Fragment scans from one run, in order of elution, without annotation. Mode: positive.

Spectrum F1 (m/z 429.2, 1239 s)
High (> 30 %) | 358.9
Mid (5–30 %) | 341.1; 358.3
Low (≤ 5 %) | 343.1

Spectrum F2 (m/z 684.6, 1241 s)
High (> 30 %) | 358.9; 429.2
Mid (5–30 %) | 341.1; 355.2
Low (≤ 5 %) | 269.1; 285.2; 325.2; 445.2

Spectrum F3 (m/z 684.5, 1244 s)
High (> 30 %) | 358.8; 429.3
Mid (5–30 %) | 325.1; 341.1; 355.2
Low (≤ 5 %) | 269.1; 285.1

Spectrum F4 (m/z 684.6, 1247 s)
High (> 30 %) | 358.9; 429.2
Mid (5–30 %) | 325.2; 341.1; 355.2
Low (≤ 5 %) | 269.1; 285.0; 342.9; 445.3

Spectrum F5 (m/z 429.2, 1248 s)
High (> 30 %) | 358.9
Mid (5–30 %) | 341.2; 358.3
Low (≤ 5 %) | 343.1

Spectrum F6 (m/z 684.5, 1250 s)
High (> 30 %) | 358.9; 429.2
Mid (5–30 %) | 325.1; 341.1; 355.2
Low (≤ 5 %) | 269.1; 299.0; 342.9

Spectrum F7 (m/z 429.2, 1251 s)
High (> 30 %) | 359.0
Mid (5–30 %) | 341.2; 358.4
Low (≤ 5 %) | 343.0

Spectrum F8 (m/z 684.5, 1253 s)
High (> 30 %) | 358.9; 429.3
Mid (5–30 %) | 325.2; 341.1; 355.2
Low (≤ 5 %) | 269.0; 285.1; 299.0; 445.2

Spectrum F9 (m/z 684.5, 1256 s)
High (> 30 %) | 359.0; 429.3
Mid (5–30 %) | 341.1; 355.2; 358.3
Low (≤ 5 %) | 269.1; 325.2

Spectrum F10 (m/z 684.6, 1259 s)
High (> 30 %) | 359.1; 429.2
Mid (5–30 %) | 341.1; 355.2; 358.4
Low (≤ 5 %) | 269.0; 285.1; 325.2; 342.9; 445.2

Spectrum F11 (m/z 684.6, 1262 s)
High (> 30 %) | 358.9; 429.2
Mid (5–30 %) | 341.1; 355.1
Low (≤ 5 %) | 269.1; 285.1; 298.9; 325.1; 445.3

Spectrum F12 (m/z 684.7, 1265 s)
High (> 30 %) | 359.0; 429.2
Mid (5–30 %) | 325.1; 341.1; 355.2; 358.4
Low (≤ 5 %) | 269.1; 285.1; 298.9; 445.3

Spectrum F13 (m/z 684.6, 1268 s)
High (> 30 %) | 359.0; 429.3
Mid (5–30 %) | 341.2; 355.2
Low (≤ 5 %) | 269.1; 298.9; 325.2; 358.2; 445.3

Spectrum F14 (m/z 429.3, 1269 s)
High (> 30 %) | 358.9
Mid (5–30 %) | 341.1; 358.3
Low (≤ 5 %) | 343.1

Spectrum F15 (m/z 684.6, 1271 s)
High (> 30 %) | 358.9; 429.2
Mid (5–30 %) | 341.1; 355.2
Low (≤ 5 %) | 269.1; 285.1; 325.1

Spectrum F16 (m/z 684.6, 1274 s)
High (> 30 %) | 359.0; 429.2
Mid (5–30 %) | 341.2; 355.3
Low (≤ 5 %) | 269.1; 285.1; 325.1; 342.9; 445.2

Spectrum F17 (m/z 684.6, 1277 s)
High (> 30 %) | 358.9; 429.3
Mid (5–30 %) | 325.1; 341.1; 355.3
Low (≤ 5 %) | 269.0; 299.0; 342.9; 358.3; 445.3

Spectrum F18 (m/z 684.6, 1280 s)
High (> 30 %) | 358.9; 429.3
Mid (5–30 %) | 325.1; 341.2; 355.2
Low (≤ 5 %) | 269.0; 285.0; 343.0; 445.3

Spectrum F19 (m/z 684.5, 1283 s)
High (> 30 %) | 358.9; 429.2
Mid (5–30 %) | 341.1; 355.3
Low (≤ 5 %) | 269.0; 285.1; 325.1

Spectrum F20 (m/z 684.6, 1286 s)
High (> 30 %) | 359.0; 429.2
Mid (5–30 %) | 341.2; 355.2
Low (≤ 5 %) | 269.1; 285.1; 325.1; 445.4

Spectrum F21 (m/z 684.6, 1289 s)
High (> 30 %) | 359.0; 429.2
Mid (5–30 %) | 341.2; 355.3; 358.3
Low (≤ 5 %) | 269.1; 285.0; 325.1; 342.9

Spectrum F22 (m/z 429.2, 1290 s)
High (> 30 %) | 358.9
Mid (5–30 %) | 341.2; 358.3
Low (≤ 5 %) | 343.1

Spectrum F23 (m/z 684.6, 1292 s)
High (> 30 %) | 358.8; 429.2
Mid (5–30 %) | 325.1; 341.2; 355.2
Low (≤ 5 %) | 269.1; 285.2; 343.0

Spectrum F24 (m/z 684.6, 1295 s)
High (> 30 %) | 358.9; 429.2
Mid (5–30 %) | 341.2; 355.2
Low (≤ 5 %) | 269.1; 285.1; 325.1; 343.1; 445.1

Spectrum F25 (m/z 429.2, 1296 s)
High (> 30 %) | 358.4; 359.1
Mid (5–30 %) | 341.2
Low (≤ 5 %) | 343.1

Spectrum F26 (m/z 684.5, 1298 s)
High (> 30 %) | 358.9; 429.2
Mid (5–30 %) | 325.1; 341.1; 355.2
Low (≤ 5 %) | 269.0; 342.8; 445.3

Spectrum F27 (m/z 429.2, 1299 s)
High (> 30 %) | 359.0
Mid (5–30 %) | 341.2; 358.4

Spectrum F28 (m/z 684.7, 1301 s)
High (> 30 %) | 359.0; 429.2
Mid (5–30 %) | 325.1; 341.1; 355.2
Low (≤ 5 %) | 269.1; 285.1; 342.8; 358.3

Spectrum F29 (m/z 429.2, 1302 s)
High (> 30 %) | 359.0
Mid (5–30 %) | 341.2; 358.4
Low (≤ 5 %) | 343.1

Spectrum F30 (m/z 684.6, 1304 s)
High (> 30 %) | 359.0; 429.2
Mid (5–30 %) | 341.1; 355.3
Low (≤ 5 %) | 269.1; 298.9; 325.1; 358.3; 445.3

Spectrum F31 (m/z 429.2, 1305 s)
High (> 30 %) | 359.0
Mid (5–30 %) | 341.1; 358.4
Low (≤ 5 %) | 343.1

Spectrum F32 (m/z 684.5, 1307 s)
High (> 30 %) | 359.1; 429.2
Mid (5–30 %) | 325.1; 341.1; 355.3; 358.5
Low (≤ 5 %) | 269.1; 285.1; 445.3

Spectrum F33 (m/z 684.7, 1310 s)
High (> 30 %) | 359.0; 429.3
Mid (5–30 %) | 341.2; 355.3
Low (≤ 5 %) | 269.1; 325.2; 358.2; 445.2

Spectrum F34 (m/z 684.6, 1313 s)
High (> 30 %) | 358.9; 429.2
Mid (5–30 %) | 341.1; 355.2
Low (≤ 5 %) | 269.1; 285.0; 325.1

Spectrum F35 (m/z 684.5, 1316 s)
High (> 30 %) | 359.0; 429.2
Mid (5–30 %) | 325.2; 341.2; 355.2; 358.3
Low (≤ 5 %) | 269.1; 285.1; 299.0; 342.9; 445.3

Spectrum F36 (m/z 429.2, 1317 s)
High (> 30 %) | 359.0
Mid (5–30 %) | 341.2; 358.4

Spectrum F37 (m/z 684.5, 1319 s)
High (> 30 %) | 358.9; 429.2
Mid (5–30 %) | 341.1; 355.3
Low (≤ 5 %) | 269.1; 285.2; 299.0; 325.2

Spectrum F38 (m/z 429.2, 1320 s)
High (> 30 %) | 359.0
Mid (5–30 %) | 341.1; 358.4
Low (≤ 5 %) | 343.2

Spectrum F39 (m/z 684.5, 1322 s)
High (> 30 %) | 358.9; 429.2
Mid (5–30 %) | 325.2; 341.2; 355.2
Low (≤ 5 %) | 269.0; 298.9; 342.9; 445.2

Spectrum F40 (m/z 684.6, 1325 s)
High (> 30 %) | 358.9; 429.3
Mid (5–30 %) | 341.1; 355.2
Low (≤ 5 %) | 269.1; 298.9; 325.1; 342.8; 445.2; 667.1

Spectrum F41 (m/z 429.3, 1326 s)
High (> 30 %) | 359.1
Mid (5–30 %) | 341.1; 358.4
Low (≤ 5 %) | 343.2

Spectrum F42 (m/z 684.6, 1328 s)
High (> 30 %) | 358.9; 429.3
Mid (5–30 %) | 341.1; 355.2
Low (≤ 5 %) | 269.1; 285.1; 325.2; 342.9; 445.3

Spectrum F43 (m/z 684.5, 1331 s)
High (> 30 %) | 358.9; 429.2
Mid (5–30 %) | 341.1; 355.3
Low (≤ 5 %) | 269.1; 285.0; 325.1

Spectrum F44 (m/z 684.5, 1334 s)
High (> 30 %) | 359.1; 429.2
Mid (5–30 %) | 325.1; 341.1; 355.3; 358.4
Low (≤ 5 %) | 269.1; 285.1; 342.9

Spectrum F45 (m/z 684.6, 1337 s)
High (> 30 %) | 358.9; 429.2
Mid (5–30 %) | 325.1; 341.2; 355.2
Low (≤ 5 %) | 269.1; 285.1; 342.9

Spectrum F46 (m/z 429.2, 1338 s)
High (> 30 %) | 358.9
Mid (5–30 %) | 341.1; 358.3
Low (≤ 5 %) | 343.1

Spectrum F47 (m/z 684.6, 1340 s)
High (> 30 %) | 359.0; 429.2
Mid (5–30 %) | 325.2; 341.2; 355.3; 358.4
Low (≤ 5 %) | 269.1; 285.2; 298.9

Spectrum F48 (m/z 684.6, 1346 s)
High (> 30 %) | 358.9; 429.2
Mid (5–30 %) | 341.1; 355.2; 358.3
Low (≤ 5 %) | 269.1; 298.9; 325.1; 342.9

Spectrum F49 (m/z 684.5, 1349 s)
High (> 30 %) | 358.9; 429.3
Mid (5–30 %) | 325.2; 341.2; 355.3
Low (≤ 5 %) | 269.0; 285.1

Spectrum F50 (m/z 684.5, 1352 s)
High (> 30 %) | 358.9; 429.2
Mid (5–30 %) | 325.2; 341.1; 355.2
Low (≤ 5 %) | 269.1; 285.1; 343.0; 445.2

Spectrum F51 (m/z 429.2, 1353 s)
High (> 30 %) | 359.0
Mid (5–30 %) | 341.2; 358.2
Low (≤ 5 %) | 343.2

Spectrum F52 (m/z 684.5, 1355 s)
High (> 30 %) | 358.9; 429.3
Mid (5–30 %) | 325.1; 341.1; 355.2
Low (≤ 5 %) | 269.1; 285.1; 342.9; 445.3

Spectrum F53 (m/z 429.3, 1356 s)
High (> 30 %) | 359.0
Mid (5–30 %) | 341.1; 358.4
Low (≤ 5 %) | 343.1

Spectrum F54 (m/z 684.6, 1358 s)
High (> 30 %) | 358.9; 429.2
Mid (5–30 %) | 325.2; 341.1; 355.2
Low (≤ 5 %) | 269.0; 285.0; 299.0; 343.0

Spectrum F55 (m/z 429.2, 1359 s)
High (> 30 %) | 359.0
Mid (5–30 %) | 341.2; 358.3
Low (≤ 5 %) | 343.1

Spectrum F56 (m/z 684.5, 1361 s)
High (> 30 %) | 359.1; 429.2
Mid (5–30 %) | 325.1; 341.2; 355.3; 358.5
Low (≤ 5 %) | 269.0; 285.1; 342.9; 445.2

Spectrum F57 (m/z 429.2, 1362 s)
High (> 30 %) | 359.0
Mid (5–30 %) | 341.2; 358.4
Low (≤ 5 %) | 343.1

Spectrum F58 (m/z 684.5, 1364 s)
High (> 30 %) | 358.9; 429.2
Mid (5–30 %) | 341.1; 355.3
Low (≤ 5 %) | 269.1; 285.1; 325.1; 343.0; 445.2; 667.0

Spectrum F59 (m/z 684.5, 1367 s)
High (> 30 %) | 358.9; 429.2
Mid (5–30 %) | 341.1; 355.2
Low (≤ 5 %) | 269.1; 285.0; 325.1; 667.0

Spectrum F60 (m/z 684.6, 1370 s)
High (> 30 %) | 358.9; 429.2
Mid (5–30 %) | 341.2; 355.2; 358.3
Low (≤ 5 %) | 269.1; 299.0; 325.2; 666.9

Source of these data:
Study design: Extracts and isolated major compounds from Cudrania tricuspidata and the fungus Penicillium alli were analysed by mass spectrometry, probably for molecular networking. No treatment comparison is designed.
Run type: standard
Material: 6,8-diprenylgenistein
Dataset: Cudrania Other Instrument
